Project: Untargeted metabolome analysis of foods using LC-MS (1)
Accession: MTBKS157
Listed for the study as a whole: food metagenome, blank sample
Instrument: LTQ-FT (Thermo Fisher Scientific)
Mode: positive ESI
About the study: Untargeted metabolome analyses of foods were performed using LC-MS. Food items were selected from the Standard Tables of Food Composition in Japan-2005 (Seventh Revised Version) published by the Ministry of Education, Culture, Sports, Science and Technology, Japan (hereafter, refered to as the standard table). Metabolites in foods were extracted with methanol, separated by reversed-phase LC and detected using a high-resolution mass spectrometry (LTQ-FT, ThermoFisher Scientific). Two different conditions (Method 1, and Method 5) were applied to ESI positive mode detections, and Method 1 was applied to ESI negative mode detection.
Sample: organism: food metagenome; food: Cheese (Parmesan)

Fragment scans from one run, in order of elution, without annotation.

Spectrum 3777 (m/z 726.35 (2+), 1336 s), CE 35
+++ [>40%]: 615.51 625.07 1045.65 1230.59. ++ [10-40%]: 522.79 562.30 577.46 606.96 616.32 716.81 1044.62 1247.59. + [<10%]: 443.34 542.66 589.08 606.18 637.91 677.46 689.80 708.96 845.45 901.96 974.92 1150.64 1152.93 1212.78 1229.66 1318.94.

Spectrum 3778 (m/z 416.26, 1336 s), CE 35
+++ [>40%]: 407.66. ++ [10-40%]: 128.84 173.01 201.15 286.43 304.41 316.56 343.95 398.06 398.96 400.27 408.38. + [<10%]: 147.01 157.05 175.26 209.32 269.44 270.20 299.84 303.42 308.24 330.45 333.36 364.34 364.99 374.40 375.37 401.60.

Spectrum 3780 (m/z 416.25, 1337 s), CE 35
+++ [>40%]: 173.03 407.61. ++ [10-40%]: 201.02 286.43 316.29 398.30 398.92 399.68 400.45 408.42. + [<10%]: 129.04 147.17 174.07 209.18 226.10 227.06 258.15 261.22 288.06 304.26 320.84 324.95 372.21 373.15 375.22 376.91 377.62 390.01.

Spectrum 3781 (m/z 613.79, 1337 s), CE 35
+++ [>40%]: 376.47. ++ [10-40%]: 452.39 585.86.

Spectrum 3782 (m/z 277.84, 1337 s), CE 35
+++ [>40%]: 173.10 201.01 272.03. ++ [10-40%]: 259.09. + [<10%]: 148.09 174.12 202.05 229.74 235.16 260.06 261.10 265.86 273.86.

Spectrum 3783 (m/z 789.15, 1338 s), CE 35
+++ [>40%]: 347.72 762.52.

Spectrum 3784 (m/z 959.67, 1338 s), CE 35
+++ [>40%]: 799.30 826.86 941.41 942.47. ++ [10-40%]: 338.42 481.20 615.54 808.22 829.84 872.68.

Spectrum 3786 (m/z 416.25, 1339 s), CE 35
+++ [>40%]: 173.08 407.66. ++ [10-40%]: 201.03 286.29 287.41 304.16 316.37 390.34 398.60 399.31 400.44. + [<10%]: 130.05 139.86 174.10 175.16 226.18 269.14 285.09 321.50 334.92 342.31 371.48 372.91 374.66 383.85 389.60 394.72 408.47.

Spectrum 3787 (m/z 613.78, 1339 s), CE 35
+++ [>40%]: 452.50 548.94 596.24 597.70. ++ [10-40%]: 430.15 453.50 467.13 486.69 496.59 498.10 500.18 501.15 533.22 550.62 569.19 578.50. + [<10%]: 494.00.

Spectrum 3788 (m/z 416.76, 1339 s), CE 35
+++ [>40%]: 304.22 400.31 407.64. ++ [10-40%]: 157.15 173.10 201.02 269.16 286.27 287.29 316.31 399.44 408.32. + [<10%]: 129.97 140.07 173.97 208.14 227.09 241.22 243.30 261.25 285.33 343.39 357.95 371.32 373.48 381.41 390.05 398.54.

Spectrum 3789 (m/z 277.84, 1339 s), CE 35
+++ [>40%]: 173.14 201.03 272.06. + [<10%]: 128.30 147.00 174.11 202.06 207.38 229.73 232.15 235.26 250.17 259.05 260.05 265.83 266.78 273.94.

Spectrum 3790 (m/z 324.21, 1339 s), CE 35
+++ [>40%]: 268.19. + [<10%]: 280.48.

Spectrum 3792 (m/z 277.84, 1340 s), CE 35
+++ [>40%]: 173.00 200.96 271.94. + [<10%]: 174.15 202.05 230.94 235.26 259.14 260.23 266.06.

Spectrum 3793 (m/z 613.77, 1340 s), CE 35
+++ [>40%]: 430.37 444.26 453.10 463.21 483.58 485.30 521.57 549.22 550.35 567.24 577.21 596.26. ++ [10-40%]: 241.13 342.04 370.08 439.30 452.44 462.06 467.18 484.27 486.56 509.45 517.55 522.81 532.64 568.87 597.36. + [<10%]: 382.94.

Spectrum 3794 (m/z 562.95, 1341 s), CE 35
+++ [>40%]: 340.37 380.18 527.36 544.31 545.17. ++ [10-40%]: 320.24 341.24 342.32 358.13 387.89 461.32 471.43 490.36 526.23. + [<10%]: 454.53.

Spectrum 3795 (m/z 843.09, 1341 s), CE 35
+++ [>40%]: 350.83 405.00 824.35. ++ [10-40%]: 522.69 711.24.

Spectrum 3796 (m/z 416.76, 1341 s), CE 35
+++ [>40%]: 304.26 400.32 408.09. ++ [10-40%]: 157.08 173.05 201.02 269.22 286.16 287.18 398.66 407.41. + [<10%]: 146.94 199.04 226.28 226.97 241.16 243.20 261.20 316.22 316.84 358.23 373.01 374.29 381.38 390.48 409.29.

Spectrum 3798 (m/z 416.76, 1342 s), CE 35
+++ [>40%]: 304.26 400.31 407.67. ++ [10-40%]: 173.10 201.09 226.19 241.22 269.17 286.22 287.21 316.26 398.62 399.57 408.46. + [<10%]: 128.94 147.10 157.13 174.14 199.10 227.10 261.30 358.30 373.42 374.33 381.36 384.63 389.89 401.48.

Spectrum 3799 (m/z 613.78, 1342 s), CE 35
+++ [>40%]: 243.42 244.17 430.49 472.36 494.65 516.09 551.47 567.15 582.58 596.35. ++ [10-40%]: 258.32 316.96 371.47 423.00 425.25 451.35 484.21 486.58 498.10 506.13 510.65 523.22 523.97 556.03 569.56 570.54 595.25.

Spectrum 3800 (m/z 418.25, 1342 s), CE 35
+++ [>40%]: 304.15 400.27 401.38. ++ [10-40%]: 157.01 241.18 286.21 287.22 288.23 305.26 399.42 408.59. + [<10%]: 158.20 173.07 199.12 226.13 227.17 242.17 243.01 244.14 269.28 270.16 358.28 359.25 374.05 381.27 382.23.

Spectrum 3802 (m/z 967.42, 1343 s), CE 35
+++ [>40%]: 404.46 431.87 620.46 745.45 746.51 763.25 948.31. ++ [10-40%]: 268.49 384.29 543.60 560.49.

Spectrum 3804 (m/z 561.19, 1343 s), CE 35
+++ [>40%]: 543.36. ++ [10-40%]: 340.09 471.35 489.32. + [<10%]: 324.11 358.18 400.23 453.32 460.23 544.44.

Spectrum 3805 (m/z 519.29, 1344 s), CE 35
+++ [>40%]: 260.12 278.12 370.33. ++ [10-40%]: 242.16 261.21 352.05 406.28 447.32 484.34 501.35 502.50. + [<10%]: 167.03 214.52 216.23 225.10 226.04 243.06 285.26 316.27 345.06 353.09 389.24 416.59 428.74 429.37 430.47 463.32 510.64.

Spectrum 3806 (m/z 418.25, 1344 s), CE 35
+++ [>40%]: 286.16 287.10 304.21 305.24 400.34 401.37. ++ [10-40%]: 156.99 241.48 269.02 288.21. + [<10%]: 132.12 158.08 173.09 175.17 227.04 228.08 242.44 244.33 270.05 318.30 358.22 359.13 372.13 381.29 382.14 384.35 408.68 409.29.

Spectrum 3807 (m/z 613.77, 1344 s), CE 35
+++ [>40%]: 486.35 570.48. ++ [10-40%]: 407.50 434.37 436.99 439.63 452.27 461.45 482.13 483.33 485.64 493.16 498.45 510.02 550.14 564.81 576.21 577.94 579.67 595.12 596.34 597.57. + [<10%]: 430.44 442.97 534.47 546.34 552.31 575.37.

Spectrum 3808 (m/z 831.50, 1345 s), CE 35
+++ [>40%]: 703.60. ++ [10-40%]: 686.63 797.61 813.45 814.52. + [<10%]: 379.52 430.69 458.65 531.99 554.58 571.42 589.61 614.58 685.99 744.32 762.68 801.67.

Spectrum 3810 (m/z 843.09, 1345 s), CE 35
+++ [>40%]: 749.54 777.67.

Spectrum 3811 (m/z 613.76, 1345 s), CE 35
+++ [>40%]: 450.12 486.19 496.36 498.27 517.27 565.46 570.67. ++ [10-40%]: 568.47 577.35.

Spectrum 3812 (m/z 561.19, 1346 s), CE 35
+++ [>40%]: 489.41 543.22. ++ [10-40%]: 244.22 340.27 471.33. + [<10%]: 240.02 249.66 268.18 358.17 383.23 399.06 438.48 453.20 454.49 460.31 472.03 472.65 483.53 499.44 545.33.

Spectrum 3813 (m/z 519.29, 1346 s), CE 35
+++ [>40%]: 260.32 278.17 370.34. ++ [10-40%]: 215.04 261.18 447.35 484.22 501.40 502.35. + [<10%]: 164.94 205.45 214.14 242.12 243.12 299.53 316.26 328.19 342.80 352.38 357.15 405.56 406.20 416.32 429.20 483.08 484.82.

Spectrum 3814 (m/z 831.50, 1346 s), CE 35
+++ [>40%]: 703.58. ++ [10-40%]: 686.57 813.49 814.72. + [<10%]: 350.38 424.14 458.58 543.57 566.52 588.94 647.90 659.34 673.38 685.68 704.66 787.34 796.97 815.90.

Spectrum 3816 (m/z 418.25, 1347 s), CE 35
+++ [>40%]: 286.24 304.24 400.34. ++ [10-40%]: 157.13 241.09 269.05 287.23 305.20 399.58 401.41. + [<10%]: 140.16 175.16 226.49 227.19 242.18 243.13 288.26 358.31 381.34 408.66.

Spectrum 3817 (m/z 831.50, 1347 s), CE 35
+++ [>40%]: 703.50. ++ [10-40%]: 686.46 813.58 814.68. + [<10%]: 458.37 571.38 588.83 704.58 787.73.

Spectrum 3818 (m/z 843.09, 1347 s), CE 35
+++ [>40%]: 566.28 661.35 672.06 682.07.

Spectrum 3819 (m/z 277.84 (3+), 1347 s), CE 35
+++ [>40%]: 316.39. ++ [10-40%]: 201.04 271.94. + [<10%]: 173.09 317.36 372.95.

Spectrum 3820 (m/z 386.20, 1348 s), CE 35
+++ [>40%]: 172.97. ++ [10-40%]: 337.02 370.61 379.97. + [<10%]: 146.94 213.00 214.04 227.04 244.16 288.11 299.03 327.98 337.73 339.47 341.99 343.04 367.47 368.27 374.10 378.50.

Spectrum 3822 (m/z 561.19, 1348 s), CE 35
+++ [>40%]: 543.32. ++ [10-40%]: 340.19 460.36 471.38 489.36 544.36. + [<10%]: 244.01 280.03 289.28 357.84 358.49 383.42 397.13 405.09 453.41 526.36 542.20.

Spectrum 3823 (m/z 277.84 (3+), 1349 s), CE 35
+++ [>40%]: 316.24. ++ [10-40%]: 173.08 201.07 272.10 316.91. + [<10%]: 372.94.

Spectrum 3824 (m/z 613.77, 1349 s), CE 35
+++ [>40%]: 431.27 564.73 570.58 577.41. ++ [10-40%]: 371.45 452.20 484.16 486.57 567.30 595.38.

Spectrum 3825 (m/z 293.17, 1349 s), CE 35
+++ [>40%]: 131.93. ++ [10-40%]: 252.04 275.39. + [<10%]: 85.86 149.90 160.99 178.42 220.84 228.34 235.24 237.21 245.56 246.35 247.30 248.95 265.35 281.05 284.38.

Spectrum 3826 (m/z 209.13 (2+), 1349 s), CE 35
+++ [>40%]: 200.10 286.24. ++ [10-40%]: 185.96. + [<10%]: 86.00 132.08 177.05 191.08.

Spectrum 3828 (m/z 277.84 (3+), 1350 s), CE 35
+++ [>40%]: 316.40. ++ [10-40%]: 200.99 271.99. + [<10%]: 173.10 317.34 373.00.

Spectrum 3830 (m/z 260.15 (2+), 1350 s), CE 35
+++ [>40%]: 406.31. ++ [10-40%]: 86.10 196.10 213.92 227.49 237.37 242.12 251.59 278.13 370.39 388.47 407.36. + [<10%]: 103.91 129.07 149.94 213.13 236.23 238.14 243.18 252.30 352.16 353.27 389.40.

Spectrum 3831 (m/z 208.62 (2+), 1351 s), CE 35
+++ [>40%]: 200.00 286.18. ++ [10-40%]: 186.02. + [<10%]: 86.04 131.94 177.17 186.88 190.93.

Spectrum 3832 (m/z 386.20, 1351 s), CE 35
+++ [>40%]: 173.01. ++ [10-40%]: 370.80. + [<10%]: 214.04 244.17 298.43 328.31 337.36 369.24 374.25 378.15 380.05.

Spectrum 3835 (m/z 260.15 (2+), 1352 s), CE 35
+++ [>40%]: 406.29. ++ [10-40%]: 213.23 227.62 237.28 242.17 251.57 278.14 370.42 388.37. + [<10%]: 85.92 103.98 129.07 150.03 196.05 214.24 236.29 243.21 352.32 389.29 407.37.

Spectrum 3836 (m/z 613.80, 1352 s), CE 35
+++ [>40%]: 423.09 424.26 486.23 549.42. ++ [10-40%]: 421.28 439.25 452.08 485.26.

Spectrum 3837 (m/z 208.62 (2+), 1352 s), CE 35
+++ [>40%]: 199.99 286.14. ++ [10-40%]: 185.96. + [<10%]: 85.93 132.01 177.17 190.98.

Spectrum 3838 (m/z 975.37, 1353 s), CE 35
+++ [>40%]: 470.41 745.04. ++ [10-40%]: 607.10 685.07.

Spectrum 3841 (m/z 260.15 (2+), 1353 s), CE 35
+++ [>40%]: 406.27. ++ [10-40%]: 213.16 227.45 237.11 237.74 242.24 251.64 278.17 370.36 388.35. + [<10%]: 85.99 103.93 129.07 149.97 196.12 214.09 236.37 243.19 279.18 371.31 389.32 407.31.

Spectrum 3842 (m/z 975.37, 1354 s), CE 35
+++ [>40%]: 811.16 824.25 843.20 948.66. ++ [10-40%]: 475.82 808.59.
